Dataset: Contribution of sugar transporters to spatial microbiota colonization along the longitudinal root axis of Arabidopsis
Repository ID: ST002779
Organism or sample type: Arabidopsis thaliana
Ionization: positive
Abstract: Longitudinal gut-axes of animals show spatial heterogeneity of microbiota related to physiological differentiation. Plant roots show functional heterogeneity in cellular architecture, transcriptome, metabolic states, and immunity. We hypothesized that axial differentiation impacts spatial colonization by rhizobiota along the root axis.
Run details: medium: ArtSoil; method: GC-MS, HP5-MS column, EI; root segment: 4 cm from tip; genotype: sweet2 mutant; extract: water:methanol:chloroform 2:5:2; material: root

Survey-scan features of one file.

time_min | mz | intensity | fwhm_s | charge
8.57 | 115.9 | 1.9e3 | 2 | -
8.57 | 262.1 | 8.7e3 | 2 | 1
8.57 | 117.0 | 6.5e3 | 3 | -
8.57 | 101.0 | 4.8e3 | 2 | -
8.57 | 114.1 | 4.7e3 | 2 | -
8.57 | 172.0 | 4.0e3 | 2 | -
8.57 | 87.0 | 3.6e3 | 2 | -
8.57 | 102.0 | 3.0e3 | 1 | -
8.57 | 188.0 | 2.6e3 | 2 | -
8.57 | 158.0 | 2.0e3 | 1 | -
8.57 | 88.0 | 1.6e3 | 2 | -
8.58 | 144.0 | 1.5e3 | 2 | -
8.58 | 259.0 | 3.6e3 | 1 | 1
8.58 | 189.0 | 2.7e3 | 1 | -
8.58 | 128.0 | 3.0e3 | 2 | -
8.59 | 180.0 | 3.1e3 | 2 | -
8.59 | 181.0 | 1.4e3 | 2 | -
8.59 | 271.1 | 1.3e3 | 1 | -
8.59 | 169.1 | 2.4e3 | 2 | -
8.61 | 201.1 | 3.3e3 | 1 | 1
8.63 | 258.0 | 1.2e3 | 2 | -
8.64 | 111.1 | 4.3e3 | 2 | -
8.64 | 68.0 | 3.6e3 | 1 | -
8.64 | 83.1 | 8.0e3 | 2 | -
8.64 | 173.1 | 6.8e3 | 1 | -
8.64 | 112.1 | 6.3e3 | 2 | -
8.64 | 128.1 | 5.7e3 | 2 | -
8.64 | 169.1 | 4.6e3 | 2 | -
8.64 | 141.1 | 3.1e3 | 1 | -
8.64 | 154.1 | 1.8e3 | 2 | -
8.64 | 125.0 | 1.5e3 | 2 | -
8.65 | 156.1 | 6.1e3 | 1 | 1
8.65 | 98.1 | 4.4e3 | 2 | -
8.65 | 97.0 | 3.3e3 | 3 | -
8.65 | 82.0 | 2.7e3 | 2 | -
8.65 | 140.1 | 1.8e3 | 2 | -
8.65 | 217.1 | 6.9e3 | 1 | -
8.65 | 293.1 | 4.5e3 | 1 | 1
8.65 | 174.0 | 1.6e3 | 2 | -
8.66 | 116.0 | 1.0e4 | 2 | -
8.66 | 89.0 | 8.6e3 | 2 | -
8.66 | 373.1 | 7.6e3 | 1 | 1
8.66 | 120.0 | 7.6e3 | 2 | -
8.66 | 101.0 | 7.1e3 | 2 | -
8.66 | 180.0 | 7.0e3 | 1 | -
8.66 | 176.0 | 5.2e3 | 2 | -
8.66 | 102.0 | 4.2e3 | 2 | -
8.66 | 287.0 | 3.9e3 | 2 | -
8.66 | 89.8 | 3.5e3 | 2 | -
8.66 | 96.0 | 2.6e3 | 2 | -
8.66 | 92.9 | 2.0e3 | 2 | -
8.66 | 197.0 | 9.9e3 | 2 | 1
8.66 | 178.0 | 9.5e3 | 1 | -
8.66 | 175.0 | 8.3e3 | 2 | -
8.66 | 239.0 | 8.1e3 | 2 | 1
8.66 | 145.0 | 7.8e3 | 1 | -
8.66 | 91.0 | 4.5e3 | 2 | -
8.66 | 105.9 | 3.8e3 | 2 | -
8.66 | 297.0 | 3.6e3 | 2 | -
8.66 | 224.0 | 3.5e3 | 1 | -
8.66 | 159.0 | 3.0e3 | 2 | -
8.66 | 241.0 | 2.7e3 | 1 | 1
8.66 | 162.0 | 2.6e3 | 2 | -
8.66 | 109.0 | 2.5e3 | 2 | -
8.66 | 88.0 | 2.5e3 | 2 | -
8.66 | 143.0 | 2.5e3 | 2 | -
8.66 | 387.1 | 2.3e3 | 1 | 1
8.66 | 359.0 | 1.8e3 | 1 | 1
8.66 | 295.1 | 1.8e3 | 1 | -
8.66 | 81.0 | 1.6e3 | 4 | -
8.66 | 311.0 | 1.3e3 | 1 | -
8.66 | 161.0 | 1.0e4 | 2 | -
8.66 | 106.0 | 3.1e3 | 2 | -
8.66 | 215.1 | 2.7e3 | 2 | 1
8.66 | 237.0 | 2.3e3 | 2 | -
8.66 | 251.9 | 2.2e3 | 1 | -
8.66 | 92.0 | 1.3e3 | 3 | -
8.66 | 281.0 | 1.2e3 | 3 | -
8.67 | 108.0 | 1.5e3 | 4 | -
8.68 | 280.0 | 1.8e3 | 2 | -
8.68 | 265.0 | 1.8e3 | 2 | -
8.70 | 224.0 | 4.2e3 | 1 | -
8.70 | 254.0 | 3.2e3 | 2 | -
8.71 | 238.0 | 2.5e3 | 2 | -
8.71 | 286.0 | 3.2e3 | 1 | 1
8.72 | 144.0 | 3.8e3 | 2 | -
8.73 | 141.1 | 2.3e3 | 2 | -
8.73 | 145.0 | 1.2e3 | 3 | -
8.73 | 99.1 | 5.6e3 | 2 | -
8.73 | 98.1 | 3.1e3 | 2 | -
8.73 | 113.1 | 4.8e3 | 2 | -
8.73 | 129.0 | 4.4e3 | 2 | -
8.73 | 116.0 | 2.7e3 | 2 | -
8.73 | 172.1 | 1.4e3 | 2 | -
8.74 | 173.0 | 9.3e3 | 1 | 1
8.74 | 101.0 | 3.2e3 | 2 | -
8.74 | 157.0 | 1.4e3 | 2 | -
8.74 | 156.0 | 1.6e3 | 2 | -
8.76 | 181.0 | 6.9e3 | 1 | 1
8.76 | 163.0 | 2.3e3 | 2 | -
8.76 | 136.9 | 1.9e3 | 1 | -
8.76 | 155.0 | 5.5e3 | 2 | -
8.76 | 171.0 | 3.4e3 | 1 | -
8.76 | 164.9 | 1.2e3 | 2 | -
8.78 | 227.9 | 1.4e3 | 1 | -
8.78 | 211.1 | 6.9e3 | 1 | 1
8.78 | 83.0 | 3.7e3 | 3 | -
8.78 | 68.0 | 2.7e3 | 2 | -
8.78 | 280.1 | 2.1e3 | 1 | -
8.78 | 265.0 | 2.0e3 | 2 | 1
8.78 | 185.0 | 1.7e3 | 3 | -
8.78 | 252.0 | 1.3e3 | 1 | -
8.79 | 236.0 | 1.5e3 | 2 | 1
8.79 | 195.0 | 1.3e3 | 2 | -
8.79 | 112.1 | 3.4e3 | 2 | -
8.79 | 111.1 | 2.0e3 | 3 | -
8.79 | 224.0 | 1.3e3 | 1 | -
8.80 | 113.1 | 4.8e3 | 3 | -
8.80 | 341.0 | 3.7e3 | 2 | -
8.80 | 342.0 | 1.4e3 | 1 | -
8.81 | 429.0 | 1.9e3 | 2 | 1
8.81 | 175.1 | 4.7e3 | 2 | 1
8.82 | 231.1 | 5.6e3 | 1 | 1
8.83 | 180.0 | 8.3e3 | 1 | 1
8.83 | 136.0 | 4.5e3 | 2 | 1
8.84 | 106.0 | 3.2e3 | 2 | -
8.84 | 98.1 | 2.5e3 | 2 | -
8.86 | 129.0 | 1.9e3 | 2 | -
8.86 | 173.0 | 1.8e3 | 2 | -
8.87 | 117.0 | 5.2e3 | 2 | -
8.87 | 218.0 | 3.6e3 | 1 | -
8.87 | 219.1 | 3.5e3 | 1 | -
8.87 | 210.9 | 1.7e3 | 2 | -
8.87 | 220.1 | 1.4e3 | 1 | -
8.88 | 100.0 | 2.8e3 | 2 | -
8.89 | 183.0 | 1.2e3 | 3 | -
8.89 | 155.1 | 3.1e3 | 3 | -
8.92 | 142.1 | 4.9e3 | 2 | -
8.93 | 341.0 | 3.6e3 | 1 | 1
8.93 | 429.1 | 1.8e3 | 2 | 1
8.93 | 160.0 | 2.5e3 | 1 | 1
8.94 | 156.1 | 3.4e3 | 2 | -
8.94 | 97.0 | 3.3e3 | 2 | -
8.94 | 111.0 | 2.5e3 | 2 | -
8.94 | 140.1 | 1.5e3 | 1 | -
8.94 | 84.1 | 6.9e3 | 2 | -
8.94 | 70.1 | 6.0e3 | 2 | -
8.94 | 141.1 | 4.2e3 | 2 | -
8.94 | 155.1 | 4.1e3 | 1 | -
8.94 | 112.0 | 1.7e3 | 2 | -
8.94 | 154.0 | 1.6e3 | 2 | -
8.94 | 114.1 | 1.4e3 | 2 | -
8.94 | 99.1 | 4.8e3 | 2 | -
8.95 | 173.1 | 1.6e3 | 2 | 1
9.00 | 117.0 | 8.7e3 | 2 | -
9.00 | 203.0 | 1.7e3 | 2 | -
9.00 | 201.0 | 1.4e3 | 2 | -
9.01 | 112.0 | 5.2e3 | 1 | -
9.01 | 256.0 | 3.8e3 | 1 | 1
9.01 | 162.1 | 3.2e3 | 1 | -
9.01 | 132.0 | 2.9e3 | 2 | -
9.01 | 118.0 | 2.1e3 | 2 | -
9.01 | 68.0 | 1.8e3 | 2 | -
9.01 | 145.0 | 1.4e3 | 3 | -
9.01 | 87.9 | 1.3e3 | 4 | -
9.02 | 175.1 | 7.0e3 | 2 | -
9.02 | 86.0 | 3.7e3 | 2 | -
9.02 | 176.1 | 3.1e3 | 1 | -
9.02 | 100.0 | 2.4e3 | 2 | -
9.02 | 276.0 | 2.1e3 | 1 | 1
9.03 | 248.1 | 7.7e3 | 2 | -
9.03 | 250.0 | 1.2e3 | 2 | -
9.03 | 249.0 | 3.2e3 | 2 | -
9.04 | 172.0 | 7.3e3 | 1 | -
9.04 | 133.0 | 6.1e3 | 2 | -
9.04 | 129.0 | 4.9e3 | 2 | -
9.04 | 173.0 | 4.1e3 | 2 | -
9.04 | 116.0 | 3.6e3 | 1 | -
9.04 | 218.1 | 2.0e3 | 2 | -
9.04 | 61.0 | 1.8e3 | 3 | -
9.04 | 111.0 | 2.6e3 | 2 | -
9.04 | 262.0 | 1.8e3 | 1 | 1
9.04 | 143.0 | 1.3e3 | 6 | -
9.04 | 109.0 | 2.1e3 | 2 | -
9.05 | 81.0 | 1.4e3 | 5 | -
9.05 | 183.0 | 5.1e3 | 2 | -
9.05 | 156.1 | 2.3e3 | 2 | -
9.05 | 217.0 | 1.3e3 | 4 | -
9.08 | 98.0 | 2.1e3 | 2 | -
9.09 | 175.0 | 2.2e3 | 2 | -
9.09 | 192.9 | 1.6e3 | 2 | -
9.09 | 280.9 | 1.5e3 | 3 | -
9.09 | 252.9 | 1.5e3 | 2 | -
9.09 | 207.0 | 7.4e3 | 2 | 1
9.09 | 310.9 | 2.8e3 | 2 | -
9.09 | 163.0 | 1.6e3 | 2 | -
9.09 | 87.0 | 1.6e3 | 4 | -
9.09 | 311.9 | 1.2e3 | 2 | -
9.10 | 190.9 | 3.0e3 | 2 | -
9.10 | 345.0 | 2.5e3 | 2 | 1
